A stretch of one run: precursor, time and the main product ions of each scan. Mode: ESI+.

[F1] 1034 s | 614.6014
221.1044	51
265.1248	49
269.1258	44
281.2335	198
309.3116	249
327.1293	60
343.0844	35
353.1230	44
356.0330	190
357.0707	109
358.0522	190
359.0448	76
371.1544	49
415.1822	999
416.2129	71
465.3792	40
553.2222	37
595.5072	62
596.4191	89
597.3182	611
598.2494	61
598.4521	48

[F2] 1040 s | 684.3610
268.9335	59
284.9851	36
324.9224	40
343.0186	22
355.0311	239
356.0204	54
358.9154	56
359.9897	32
360.3405	36
361.0909	51
375.2053	28
393.2470	20
428.2470	20
428.4617	29
429.0189	999
430.0389	295
431.0292	60

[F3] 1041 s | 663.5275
269.2483	24
489.3104	22
495.2469	320
496.2470	190
543.3077	39
551.2986	901
552.2766	329
552.7480	29
553.2194	24
607.3196	999
607.7786	31
608.2788	269
644.4364	21
646.3971	21

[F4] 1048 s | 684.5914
242.8585	22
268.9179	54
285.0281	27
324.9919	48
355.0698	201
355.9938	64
356.9856	21
358.9056	78
359.9453	41
374.8246	23
393.3342	31
428.2096	21
429.0175	999
430.0209	285
431.0180	110

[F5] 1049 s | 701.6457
223.0334	219
232.2834	245
233.1368	999
309.1910	230
355.0424	564
371.0921	301
399.2407	240
407.1389	417
428.9686	413
445.0088	421
474.0190	347
475.3271	234
482.1970	234
503.3123	291
617.3574	302
675.3342	285
677.4803	224
682.4549	278
683.4894	342
684.3779	361
685.4309	403
693.0557	321

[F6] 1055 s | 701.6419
233.1479	638
291.1912	366
349.2468	323
362.2307	276
407.1104	289
429.1119	202
445.2466	417
454.3615	294
475.2830	357
503.2258	332
523.3478	256
541.4216	275
570.2643	303
588.2878	350
611.5912	202
621.4349	236
672.4423	350
674.4352	296
682.3081	237
683.4545	999
684.4155	518
685.3530	427

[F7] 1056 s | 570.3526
177.1270	73
221.0807	44
271.1055	38
281.2747	30
283.3134	48
307.2393	34
311.2283	31
327.1216	29
355.2385	26
357.1060	28
371.1765	999
372.1933	178
383.2055	70
465.0444	33
535.3436	34
550.4120	62
551.3595	153
552.3029	103
552.8746	82
553.3214	786
554.3295	158
568.4839	29

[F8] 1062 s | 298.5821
113.1391	213
177.0457	451
180.1159	378
186.2406	999
209.1153	275
210.8967	326
212.8969	343
233.1159	438
235.2406	187
239.1489	357
241.2789	192
242.1419	804
250.9643	589
252.8280	440
253.0928	288
255.8969	464
264.7301	202
268.0531	260
277.1154	559
279.2220	714
281.0928	430
292.8032	622

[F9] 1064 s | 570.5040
177.1179	65
221.0661	44
227.1626	45
271.1885	57
283.1694	53
307.2661	34
311.2480	66
327.1228	52
353.1700	41
371.1920	999
372.2299	195
522.8365	43
524.5796	40
537.3104	34
547.3526	47
551.3165	76
551.9978	73
552.2631	53
552.8871	98
553.3801	812
554.3137	240
559.9238	42

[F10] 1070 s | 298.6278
109.0945	508
130.0430	391
158.0842	184
174.8410	407
180.0403	434
187.0487	411
213.2061	410
233.0856	297
241.2628	726
242.1873	707
250.7823	606
252.7477	369
253.2774	355
256.0530	300
256.2466	192
262.1435	214
263.0571	335
273.7360	999
275.7253	360
277.9920	536
280.0497	746
281.2364	276

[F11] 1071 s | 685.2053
268.9320	38
282.3144	65
284.9210	26
355.0558	178
356.0205	49
359.9940	20
360.2491	25
360.6755	22
361.0636	24
374.7547	28
428.3842	32
429.0249	706
430.0445	195
431.0080	78
444.9870	40
632.5530	43
650.5509	207
666.6793	249
667.6055	126
668.6263	999

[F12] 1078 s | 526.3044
177.0995	89
220.9302	49
269.2625	39
293.0530	39
327.1536	716
328.2109	70
393.2640	38
439.6992	44
456.1931	60
481.1909	110
483.5334	73
485.1085	40
489.2090	38
503.2680	38
505.2407	36
507.3751	123
508.3284	121
508.7356	124
509.3387	999
510.2144	137
510.3900	90
511.3304	51

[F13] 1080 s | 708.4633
283.3181	111
392.3440	110
393.3190	119
406.2585	102
434.3125	220
435.3780	109
446.3011	91
452.3003	200
464.4223	184
607.3868	274
608.4148	135
637.2230	110
663.3838	696
664.3544	156
667.3456	112
672.5117	149
688.5624	155
689.6029	215
690.5620	999
691.6113	451
693.2981	584
694.3306	174

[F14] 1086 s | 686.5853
282.2740	48
429.0471	94
430.0975	48
431.0390	38
589.4107	27
621.5563	21
632.6464	44
650.5591	121
650.8077	36
651.5936	103
666.7005	174
667.6790	91
668.6162	999
669.6014	491

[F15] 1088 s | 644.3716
311.1092	160
415.2245	170
459.2863	999
488.5858	167
513.1471	156
546.1281	142
555.3328	161
557.4803	139
571.2720	172
596.7471	238
598.7930	140
599.3273	230
600.1075	166
602.7994	142
603.5605	195
606.4288	146
609.2373	212
624.8907	142
625.4480	383
626.2778	616
626.8176	178
627.3810	630

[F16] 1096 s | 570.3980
371.1563	999
457.7407	180
458.2404	175
481.8185	169
488.9043	188
489.2352	179
490.2670	325
496.5601	309
510.7846	200
523.0710	215
525.7151	235
526.9534	208
527.7869	174
547.7682	196
551.1460	246
551.5788	281
551.9445	242
552.4301	417
552.6985	357
553.3041	804
554.2432	253
554.4951	275

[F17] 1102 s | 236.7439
101.1156	39
108.0214	64
118.0678	756
123.1055	45
144.8658	46
147.1550	128
157.1243	73
159.1198	52
161.1110	203
175.1443	166
177.1031	125
177.8811	101
189.1440	249
191.1178	40
194.9963	120
199.1084	127
200.0860	47
207.1234	119
217.0766	999
218.0659	81
220.0843	63
234.2085	37

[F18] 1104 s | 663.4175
336.2039	69
405.1720	87
495.2234	270
496.2411	181
543.3546	999
544.3922	211
545.3365	67
549.1669	53
551.2456	667
551.6218	59
552.2571	289
553.3334	69
562.5873	76
563.5707	60
564.0497	51
607.3241	737
608.2709	237
615.7548	61
615.9661	79
616.5964	76
644.5519	48
653.1028	49

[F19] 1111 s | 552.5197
359.8456	205
360.9164	70
361.9176	999
362.9005	179
473.0754	106
473.7628	63
481.2765	63
490.4070	66
490.9331	117
491.2461	194
492.1286	189
492.7126	218
493.2415	148
493.5798	161
493.9163	74
495.8015	103
496.0247	61
496.8982	58
507.1826	93
522.9082	96
523.1959	72
523.5841	142

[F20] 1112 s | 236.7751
118.0514	938
123.0948	64
137.1107	65
147.0326	146
149.1427	69
149.9730	78
157.1061	72
160.2056	59
161.1810	88
173.0210	77
175.0733	135
189.1748	239
194.8900	51
195.0814	123
199.0809	47
206.9672	84
207.1552	80
217.0826	999
217.8645	113
218.1573	103
219.0604	47
235.1300	45

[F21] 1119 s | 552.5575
359.9105	93
361.8857	999
362.8167	126
469.6889	100
471.6507	133
473.1607	97
476.9387	96
490.4331	164
491.2930	228
491.5865	196
492.0748	227
492.3276	145
493.1479	92
494.1613	182
495.5190	130
495.8580	151
496.9137	146
504.1330	96
522.8802	155
523.1746	97
523.6746	301
524.2300	96

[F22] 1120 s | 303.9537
209.1471	25
224.0217	41
236.7972	23
242.0884	41
254.8131	27
256.1739	23
267.0845	38
275.9713	47
276.7943	71
278.8428	149
279.9700	34
280.8093	999
281.2313	55
281.7721	343
282.1323	32
283.0017	49
283.9720	74
285.2622	36
286.1648	23
290.0206	55
292.0845	34
300.2526	56

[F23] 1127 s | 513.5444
245.0421	474
328.1661	426
421.8035	404
477.2446	510
484.6707	454
485.2924	403
485.6722	999
486.2340	575
492.7494	445
494.5800	811
494.7917	698
495.2271	791
495.6502	400
495.9471	555
496.2621	421
496.5567	732
501.5868	569
504.5302	414
504.9934	619
505.3445	529
505.9907	439
509.6040	493

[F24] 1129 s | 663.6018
312.1646	53
472.8635	71
492.3383	80
495.2835	221
496.2771	183
528.4918	47
543.3950	112
551.2904	999
552.2751	235
552.4115	46
553.3463	92
563.5969	54
564.4897	54
589.2903	90
604.9980	68
607.2717	911
608.3162	210
613.5219	65
615.8289	54
617.5679	99
640.9749	50
641.6638	102

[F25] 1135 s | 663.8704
353.2718	51
494.1138	49
495.2905	161
496.2227	219
497.1719	70
536.4924	47
543.4265	51
550.7092	46
551.2848	929
552.2433	260
552.5262	54
558.1167	52
563.7245	45
607.3159	999
608.2435	353
615.9811	61
616.5389	59
617.5194	91
618.4691	68
644.6268	62
652.1783	55
653.9061	44

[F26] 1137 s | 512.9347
330.7336	999
475.3929	413
485.7080	609
486.9745	385
487.3372	399
490.5903	418
490.9086	539
491.4348	368
492.0666	362
492.2673	367
492.9216	358
493.8486	608
494.1550	352
494.4482	456
495.5880	500
496.3318	784
503.9022	372
504.1661	757
505.4829	424
505.8712	393
508.1130	435
509.2586	459

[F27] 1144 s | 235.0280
111.1186	43
122.1155	71
130.0218	99
133.1404	46
145.0999	90
147.1127	71
158.8339	50
163.0189	138
173.1050	314
175.1064	717
176.0219	56
187.0697	64
189.1030	398
190.7749	52
191.1198	188
197.1783	46
207.0227	69
207.2479	51
210.1468	57
215.1153	999
216.8661	45
217.1371	671

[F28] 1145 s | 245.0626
119.1089	130
120.1520	204
121.0684	279
129.0487	129
131.1603	311
145.0517	118
149.1522	128
157.0526	165
159.0956	208
161.0496	155
171.0324	144
172.9572	169
175.0858	391
185.1030	465
198.9272	121
199.1459	306
201.1316	276
203.1166	343
209.0742	200
217.0716	226
227.0872	999
227.8444	136

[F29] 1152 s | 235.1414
107.1341	110
109.1253	84
111.0221	86
137.0261	94
145.0630	93
147.1033	203
161.0711	289
171.1468	106
173.0457	537
174.1158	186
175.1515	999
176.0674	110
177.0469	260
189.2051	262
191.1710	77
193.0588	211
199.1648	251
207.0639	239
215.1110	825
216.0860	115
217.0983	572
219.9749	175

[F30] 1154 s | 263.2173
105.1194	172
123.1468	211
147.0432	215
149.0884	317
151.0285	301
158.0850	172
159.1253	385
163.0391	223
177.0652	585
180.9905	180
189.0344	389
199.1364	436
201.1261	231
206.9366	309
212.9905	177
217.1573	647
227.0607	355
234.8933	215
235.0990	229
243.8546	218
245.1456	999
247.8918	160

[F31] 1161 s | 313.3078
109.0946	946
123.0866	323
136.1134	513
141.1779	453
149.1321	441
153.1808	553
177.0843	349
185.9830	449
197.2093	392
211.0530	359
218.9597	497
221.2717	715
237.2721	340
239.1053	801
257.0529	999
257.2472	445
268.1156	407
271.0530	450
283.9280	501
295.0917	726
295.3207	330
295.8652	380

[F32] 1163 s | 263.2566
147.0308	134
148.8344	85
161.0818	81
171.1479	153
173.0397	229
175.1259	80
187.1255	128
189.0957	242
197.1849	109
199.1025	324
201.1920	99
203.0889	212
207.0244	93
217.1576	230
227.0846	339
227.9730	130
234.0188	101
241.9103	102
243.0817	124
243.7770	142
245.1701	999
245.8124	123

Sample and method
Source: Fungi
Mass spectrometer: amaZon X
Study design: Crude extracts of many fungal strains isolated from plant root endosphere were profiled by UPLC-ESI-MS/MS for chemotaxonomy. Each run is a different strain in pure culture.
Preparation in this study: Crude extracts of fungal strains in pure culture analysed by UPLC-ESI-MS/MS on an amaZon X ion trap.
Sample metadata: setting: root endosphere isolate; material: crude extract of pure fungal culture; method: UPLC-ESI-MS/MS, amaZon X
Title: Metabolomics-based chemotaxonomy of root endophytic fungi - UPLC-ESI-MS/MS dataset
